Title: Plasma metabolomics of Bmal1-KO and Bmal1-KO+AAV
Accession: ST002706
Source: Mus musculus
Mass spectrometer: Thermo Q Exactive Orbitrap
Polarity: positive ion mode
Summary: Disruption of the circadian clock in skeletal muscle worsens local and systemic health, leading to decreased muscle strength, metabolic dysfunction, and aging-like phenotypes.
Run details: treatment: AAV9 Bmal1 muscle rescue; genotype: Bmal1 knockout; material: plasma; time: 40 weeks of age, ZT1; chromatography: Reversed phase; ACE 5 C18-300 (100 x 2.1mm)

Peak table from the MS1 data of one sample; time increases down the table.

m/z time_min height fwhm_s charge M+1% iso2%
150.059 7.44 1.4e5 3 - - -
144.065 7.44 3.9e5 3 1 6 34
229.154 7.45 2.0e5 3 1 12 -
160.096 7.46 5.4e5 3 1 5 -
192.138 7.48 5.0e5 4 1 14 -
127.039 7.48 3.9e5 3 1 6 -
232.154 7.49 1.0e6 2 1 12 -
300.201 7.49 5.6e5 2 1 14 -
283.174 7.49 4.4e5 2 1 14 -
328.232 7.49 3.1e5 2 1 14 -
305.156 7.49 2.8e5 2 1 15 8
338.086 7.51 3.7e5 3 1 18 -
162.054 7.51 1.7e5 2 - - -
122.547 7.52 3.5e5 1 - - -
218.066 7.53 1.6e5 6 - - -
132.044 7.55 1.5e5 2 1 10 -
254.135 7.57 2.3e5 2 1 11 -
129.048 7.57 2.0e5 2 - - -
367.149 7.58 3.6e5 3 1 20 -
197.035 7.58 2.1e5 2 - - -
370.168 7.58 1.6e5 3 - - -
264.126 7.58 1.6e5 2 1 15 -
243.098 7.58 2.6e5 3 1 10 -
285.071 7.58 1.2e5 3 1 12 -
229.114 7.62 1.3e5 2 - - -
206.044 7.64 1.6e5 3 - - -
231.170 7.65 1.4e5 2 1 12 -
285.003 7.65 1.4e5 3 1 13 -
150.055 7.65 1.4e5 3 - - -
183.065 7.65 1.3e5 3 - - -
280.048 7.66 1.4e5 3 1 22 -
229.118 7.67 1.5e5 3 1 13 -
199.006 7.68 1.1e5 3 - - -
425.165 7.69 2.2e5 2 1 22 -
197.128 7.70 6.0e5 3 1 10 -
349.182 7.71 1.5e5 3 1 15 -
344.227 7.71 5.9e5 2 1 17 3
327.200 7.71 2.1e5 2 1 15 -
372.258 7.71 1.2e5 2 1 17 -
193.158 7.72 1.3e5 3 1 13 -
174.055 7.74 4.4e5 2 1 10 -
217.058 7.74 1.3e5 3 - - -
253.081 7.75 3.2e5 2 1 13 -
132.102 7.75 2.9e5 2 - - -
104.107 7.75 1.9e5 1 - - -
217.081 7.75 1.6e5 2 - - -
203.052 7.75 1.5e5 1 - - -
126.055 7.76 1.4e5 3 - - -
182.081 7.76 1.3e5 2 - - -
229.118 7.76 1.2e5 2 - - -
224.091 7.76 6.1e5 2 1 11 4
164.070 7.77 4.6e5 2 1 10 -
123.040 7.77 1.3e5 54 - - -
115.075 7.77 7.1e5 4 - - -
190.107 7.77 3.2e5 2 - - -
81.521 7.77 2.8e5 36 - - -
91.028 7.77 2.1e5 74 - - -
79.018 7.78 4.8e5 2 - - -
437.205 7.78 1.2e5 1 - - -
434.186 7.78 2.7e5 2 - - -
185.164 7.78 1.8e5 2 - - -
264.141 7.79 7.0e5 2 - - -
75.030 7.79 3.9e5 2 - - -
261.123 7.79 3.4e5 2 - - -
252.080 7.79 3.1e5 2 - - -
77.038 7.79 2.2e5 1 - - -
172.073 7.79 1.5e5 3 - - -
170.060 7.79 7.8e5 2 - - -
142.064 7.79 3.7e5 2 - - -
173.079 7.79 3.6e5 2 - - -
84.064 7.79 2.4e5 1 - - -
349.172 7.79 2.3e5 2 - - -
102.536 7.79 1.7e5 3 - - -
74.024 7.80 5.0e5 1 - - -
224.110 7.80 3.7e5 2 - - -
151.035 7.80 3.3e5 23 - - -
205.598 7.80 1.9e5 3 - - -
89.507 7.80 1.8e5 7 - - -
125.986 7.80 8.5e5 12 - - -
163.094 7.80 6.3e5 3 - - -
115.053 7.80 4.8e5 2 - - -
148.069 7.80 2.3e5 2 - - -
237.085 7.80 2.2e5 2 - - -
195.076 7.80 5.3e5 2 - - -
81.521 7.80 4.2e5 2 - - -
244.056 7.80 4.1e5 4 - - -
203.082 7.80 2.2e5 2 - - -
158.060 7.80 2.0e5 2 - - -
160.075 7.81 8.3e5 3 - - -
143.072 7.81 7.3e5 2 - - -
221.092 7.81 5.1e5 3 - - -
249.060 7.81 3.1e5 3 - - -
157.076 7.81 2.0e5 2 - - -
234.132 7.81 1.7e5 2 - - -
231.112 7.81 3.4e5 2 - - -
133.084 7.81 2.9e5 3 - - -
346.154 7.81 1.7e5 1 - - -
289.048 7.81 1.4e5 3 - - -
70.013 7.81 2.9e5 8 - - -
131.068 7.81 2.4e5 2 - - -
110.009 7.81 1.2e5 3 - - -
245.050 7.81 2.0e5 4 - - -
204.089 7.81 1.4e5 2 - - -
143.039 7.82 5.4e5 173 - - -
191.162 7.82 1.6e5 1 - - -
431.168 7.82 1.5e5 1 - - -
72.081 7.82 1.3e5 93 - - -
158.083 7.82 1.2e5 3 - - -
81.521 7.83 3.4e5 32 - - -
100.510 7.83 1.4e5 64 - - -
215.125 7.83 1.3e5 6 - - -
120.044 7.83 2.1e5 2 - - -
138.055 7.83 1.4e5 2 - - -
239.065 7.84 3.4e5 2 1 12 -
189.148 7.84 1.4e5 3 - - -
82.538 7.85 9.0e5 226 - - -
152.070 7.85 2.4e5 2 1 10 -
257.146 7.85 1.5e5 3 - - -
190.049 7.86 7.1e5 3 1 12 -
264.141 7.87 1.9e5 2 1 19 -
313.102 7.88 1.5e5 3 1 14 -
99.513 7.88 3.4e5 76 - - -
185.128 7.88 1.9e5 2 1 8 -
132.102 7.89 4.6e5 2 - - -
104.107 7.89 3.1e5 1 - - -
217.081 7.89 2.8e5 2 - - -
116.071 7.89 2.0e5 31 - - -
166.086 7.89 2.0e5 1 - - -
182.081 7.89 1.8e5 1 - - -
132.077 7.89 1.4e5 2 - - -
203.052 7.89 1.3e5 2 - - -
388.253 7.89 3.4e5 3 1 17 -
182.081 7.91 1.6e5 1 - - -
153.018 7.93 1.0e6 2 1 9 4
171.028 7.93 3.3e5 3 1 8 -
185.164 7.95 1.5e5 2 - - -
263.138 7.96 1.7e5 3 1 17 -
148.039 7.96 1.2e5 3 - - -
148.977 7.97 3.6e5 53 - - -
254.101 7.97 1.9e5 3 1 12 -
104.107 7.97 1.4e5 2 - - -
217.082 7.97 1.2e5 4 - - -
185.080 7.99 1.2e5 3 - - -
208.060 8.02 1.9e5 2 1 11 -
253.081 8.03 8.1e5 3 1 11 -
275.063 8.03 1.2e5 2 - - -
360.068 8.04 7.6e5 2 1 14 2
432.279 8.04 2.8e5 2 1 19 -
143.070 8.04 2.6e5 3 1 6 -
125.060 8.04 2.4e5 7 - - -
209.033 8.04 1.5e5 2 2 21 -
229.546 8.04 1.3e5 2 2 20 -
164.034 8.05 1.7e5 3 - - -
757.398 8.05 1.3e5 3 1 48 -
229.100 8.06 1.7e5 2 - - -
197.128 8.06 1.8e5 2 - - -
185.128 8.07 1.9e5 2 - - -
380.205 8.07 3.1e5 3 - - -
189.148 8.07 2.1e5 11 1 13 -
122.547 8.07 4.1e5 1 - - -
88.024 8.07 2.8e5 53 - - -
180.070 8.07 2.1e5 2 2 23 -
168.562 8.07 2.1e5 2 2 14 -
114.073 8.07 1.2e5 46 - - -
171.993 8.08 6.9e5 22 1 5 -
199.987 8.08 4.3e5 22 - - -
128.951 8.08 1.7e5 22 - - -
197.100 8.08 1.6e5 2 - - -
154.990 8.08 1.2e5 141 - - -
127.112 8.08 8.3e5 3 1 9 -
407.191 8.08 2.3e5 3 1 24 -
186.956 8.08 1.7e5 23 - - -
325.084 8.08 3.0e5 2 1 14 -
211.130 8.08 1.5e5 12 - - -
264.105 8.09 3.0e5 2 1 16 -
190.083 8.09 1.4e5 2 - - -
261.086 8.10 4.2e5 2 1 15 -
173.153 8.10 1.2e5 3 - - -
208.060 8.11 4.1e5 2 1 11 -
155.012 8.13 1.4e5 3 - - -
173.023 8.13 1.2e5 3 - - -
162.054 8.14 3.9e5 3 1 12 -
118.065 8.14 3.2e5 3 - - -
196.039 8.14 2.4e5 3 - - -
224.029 8.14 1.6e5 3 1 14 -
150.536 8.14 1.5e5 3 - - -
77.039 8.14 1.3e5 3 - - -
327.139 8.14 1.2e5 2 - - -
263.102 8.14 3.4e5 3 - - -
226.143 8.15 2.5e5 2 1 13 -
246.169 8.16 6.4e5 2 1 13 -
227.127 8.16 2.1e5 3 1 13 -
88.076 8.17 5.2e5 314 - - -
246.022 8.18 1.7e5 3 - - -
476.306 8.18 1.5e5 3 1 24 -
134.027 8.18 5.8e5 3 1 4 -
224.040 8.18 5.7e5 3 1 8 9
377.144 8.18 3.7e5 3 1 19 -
265.154 8.18 1.3e5 3 1 17 -
172.096 8.19 3.2e5 3 1 9 -
242.011 8.20 1.8e5 3 - - -
275.105 8.23 2.1e5 3 1 12 -
277.079 8.23 1.3e5 3 - - -
174.112 8.25 6.3e5 3 1 10 -
128.107 8.25 5.8e5 3 1 8 -
245.185 8.25 5.2e5 3 1 13 -
156.102 8.25 1.9e5 3 1 9 -
263.138 8.26 2.2e5 3 1 17 -
226.143 8.27 3.1e5 2 1 16 -
257.980 8.27 1.6e5 4 - - -
264.105 8.28 8.3e5 3 1 15 -
188.070 8.28 7.4e5 2 1 12 -
190.083 8.28 4.2e5 2 - - -
133.052 8.28 4.1e5 3 - - -
145.076 8.28 1.6e5 2 1 19 -
132.044 8.29 4.9e5 3 1 9 -
146.093 8.29 2.6e5 2 1 11 -
215.081 8.29 2.1e5 2 1 17 -
144.080 8.29 4.9e5 2 1 12 6
149.023 8.29 4.5e5 12 1 10 -
362.083 8.29 3.9e5 2 1 18 -
171.138 8.29 2.8e5 5 1 11 -
196.060 8.29 1.5e5 2 - - -
178.049 8.30 2.7e5 2 1 11 -
380.094 8.30 1.3e5 2 1 18 -
520.332 8.30 1.2e5 2 1 25 -
306.136 8.31 1.8e5 3 1 13 -
318.167 8.34 3.4e5 3 3 51 -
319.138 8.35 1.5e5 2 1 15 -
244.027 8.35 1.3e5 2 - - -
168.065 8.35 6.8e5 3 1 8 -
203.127 8.35 4.1e5 2 1 9 -
121.101 8.35 1.7e5 3 - - -
167.106 8.36 1.0e6 2 1 10 -
225.109 8.36 4.6e5 2 1 12 -
185.117 8.36 4.4e5 3 1 10 -
149.096 8.36 2.8e5 3 1 10 -
107.086 8.36 1.3e5 7 - - -
180.065 8.37 9.0e5 3 1 10 -
211.143 8.38 4.1e5 3 1 13 22
169.086 8.38 2.3e5 10 1 10 -
192.065 8.39 4.8e5 2 1 11 -
279.133 8.40 3.1e5 3 1 16 -
234.131 8.42 3.0e5 2 1 16 -
83.536 8.42 1.5e5 143 - - -
170.117 8.43 1.9e5 3 1 10 -
188.128 8.43 1.2e5 3 - - -
156.102 8.44 1.0e6 3 1 9 -
196.094 8.44 5.2e5 3 1 9 -
86.097 8.44 3.9e5 3 1 5 -
147.560 8.44 1.2e5 3 - - -
354.193 8.46 4.1e5 3 3 65 -
202.144 8.46 1.4e5 3 - - -
208.042 8.47 3.2e5 3 1 10 -
230.024 8.47 2.9e5 3 1 10 -
216.063 8.48 2.2e5 3 1 11 -
76.040 8.48 1.4e5 3 - - -
206.084 8.49 6.6e5 3 1 7 4
334.139 8.49 5.3e5 2 1 16 -
122.027 8.49 1.5e5 3 - - -
184.096 8.50 1.7e5 3 1 9 -
501.261 8.51 3.0e5 2 2 51 -
186.112 8.52 5.9e5 3 1 10 -
122.547 8.52 4.6e5 1 - - -
81.521 8.52 3.4e5 11 - - -
236.055 8.52 2.3e5 3 1 11 -
192.065 8.53 1.3e5 2 - - -
497.133 8.54 3.0e5 3 1 27 8
204.123 8.54 2.9e5 3 1 10 -
226.143 8.54 2.6e5 3 1 11 -
158.117 8.54 1.2e5 3 - - -
419.727 8.55 2.1e5 2 2 52 -
81.070 8.55 2.3e5 6 1 8 -
127.112 8.57 1.1e6 3 1 8 -
137.059 8.57 1.7e5 6 1 10 -
127.075 8.58 2.4e5 115 - - -
155.070 8.58 1.2e5 3 - - -
235.093 8.58 1.8e5 7 1 12 -
153.091 8.59 2.5e5 97 - - -
213.111 8.59 1.6e5 4 1 13 -
174.112 8.59 2.3e5 3 - - -
258.169 8.59 1.9e5 7 1 15 -
211.143 8.59 7.6e5 3 1 12 -
206.084 8.60 2.3e5 3 1 10 -
172.133 8.61 1.5e5 11 - - -
230.138 8.61 1.2e5 7 - - -
145.035 8.61 2.4e5 179 - - -
194.115 8.61 1.4e5 12 - - -
273.166 8.62 1.2e5 5 - - -
251.185 8.62 1.2e5 5 1 16 -
204.123 8.63 5.3e5 3 1 9 -
158.117 8.63 1.2e5 3 - - -
209.128 8.64 1.6e5 2 1 13 -
192.065 8.65 9.7e5 3 1 11 -
146.060 8.65 2.5e5 3 1 12 -
174.055 8.65 2.1e5 2 1 11 -
145.122 8.66 2.2e5 9 - - -
270.169 8.69 2.6e5 3 1 15 -
431.096 8.69 1.3e5 3 1 23 -
269.058 8.69 1.2e5 3 - - -
153.054 8.70 1.4e5 4 - - -
122.547 8.71 4.7e5 1 - - -
149.521 8.71 3.9e5 2 - - -
81.521 8.71 3.5e5 18 - - -
88.040 8.71 9.4e5 3 1 4 -
132.029 8.72 8.8e5 2 1 5 -
160.024 8.72 5.5e5 2 1 6 -
138.013 8.72 3.3e5 3 - - -
200.016 8.72 2.3e5 2 - - -
74.024 8.72 2.0e5 2 - - -
130.024 8.72 1.2e5 3 - - -
181.083 8.72 1.7e5 4 - - -
95.086 8.72 1.6e5 9 - - -
206.081 8.72 1.2e5 2 - - -
122.547 8.75 5.4e5 1 - - -
139.075 8.76 1.1e5 92 - - -
157.086 8.77 4.5e5 3 1 10 -
175.096 8.77 2.2e5 3 1 8 -
162.055 8.78 6.1e5 3 1 10 -
251.102 8.80 8.4e5 3 1 13 3
211.060 8.84 1.5e5 2 - - -
156.042 8.85 7.0e5 47 1 6 7
137.096 8.85 1.3e5 4 - - -
155.106 8.86 9.0e5 3 1 9 -
195.099 8.86 1.3e5 3 - - -
120.044 8.86 4.6e5 3 1 6 -
138.055 8.86 2.5e5 3 1 8 -
149.045 8.88 1.5e5 5 - - -
167.055 8.88 1.4e5 5 - - -
557.803 8.88 3.7e5 2 2 58 -
250.146 8.89 2.3e5 3 1 14 -
134.060 8.93 1.1e6 3 1 9 -
81.521 8.97 3.6e5 11 - - -
166.086 8.98 5.6e5 3 1 10 -
162.091 8.98 4.1e5 3 1 12 -
120.081 8.98 3.8e5 3 1 8 -
190.086 8.98 2.0e5 3 1 14 -
155.070 8.98 1.2e5 8 - - -
107.070 8.98 4.4e5 4 1 5 -
208.190 8.98 3.8e5 3 1 12 -
89.060 8.98 1.9e5 5 - - -
230.078 8.98 1.3e5 3 1 13 -
180.159 8.99 1.8e5 3 - - -
146.060 9.00 7.1e5 2 1 10 -
245.128 9.00 1.8e5 2 1 17 -
452.736 9.04 1.0e6 3 2 52 -
197.117 9.04 1.7e5 3 1 14 -
223.096 9.05 1.4e5 3 1 13 -
233.091 9.06 7.0e5 3 1 13 -
130.065 9.07 1.7e5 3 - - -
461.932 9.07 6.5e5 3 3 75 -
218.138 9.08 1.2e5 3 - - -
224.037 9.09 9.2e5 2 1 11 4
246.019 9.09 5.1e5 2 1 11 4
238.107 9.09 6.1e5 3 1 13 -
162.055 9.09 3.7e5 2 1 11 -
186.148 9.09 1.2e5 2 - - -
239.088 9.13 5.3e5 3 1 10 -
262.164 9.13 1.9e5 3 1 17 -
217.106 9.14 7.5e5 4 1 11 -
260.185 9.14 5.5e5 3 1 14 -
81.521 9.14 3.7e5 6 - - -
234.133 9.14 1.3e5 3 - - -
165.054 9.14 4.7e5 3 1 11 -
147.044 9.14 1.8e5 3 1 11 -
153.054 9.18 2.4e5 4 1 9 -
423.210 9.20 3.6e5 2 2 41 -
181.085 9.20 1.4e5 3 1 12 -
239.138 9.22 2.7e5 2 1 14 14
201.184 9.23 1.4e5 3 1 11 -
208.096 9.24 9.1e5 3 1 11 -
202.122 9.27 1.8e5 5 - - -
106.065 9.27 1.5e5 3 - - -
178.086 9.29 5.8e5 3 1 11 -
132.081 9.29 2.4e5 3 - - -
81.521 9.30 3.7e5 12 - - -
201.112 9.33 1.9e5 3 - - -
197.117 9.33 1.8e5 3 1 12 -
447.091 9.34 1.3e5 2 1 25 -
614.345 9.35 1.9e5 3 2 59 -
253.144 9.37 3.6e5 3 1 15 -
252.159 9.38 3.2e5 3 1 16 -
177.054 9.38 2.0e5 4 1 11 -
210.059 9.38 3.0e5 3 2 21 -
195.065 9.38 2.9e5 3 1 12 -
269.089 9.38 2.0e5 3 1 16 -
201.102 9.38 1.3e5 2 1 16 -
229.096 9.38 1.2e5 2 1 16 -
316.138 9.39 8.4e5 3 1 14 -
263.091 9.39 2.1e5 3 1 16 -
321.093 9.39 1.9e5 2 1 16 -
198.551 9.39 1.3e5 3 2 19 -
265.081 9.40 1.9e5 3 1 13 -
81.521 9.41 3.8e5 3 - - -
189.112 9.42 8.1e5 3 1 10 -
125.096 9.42 6.2e5 3 1 8 -
155.059 9.42 1.8e5 3 2 14 -
130.065 9.42 1.9e5 5 - - -
146.060 9.42 1.4e5 4 - - -
188.070 9.42 1.3e5 3 1 18 -
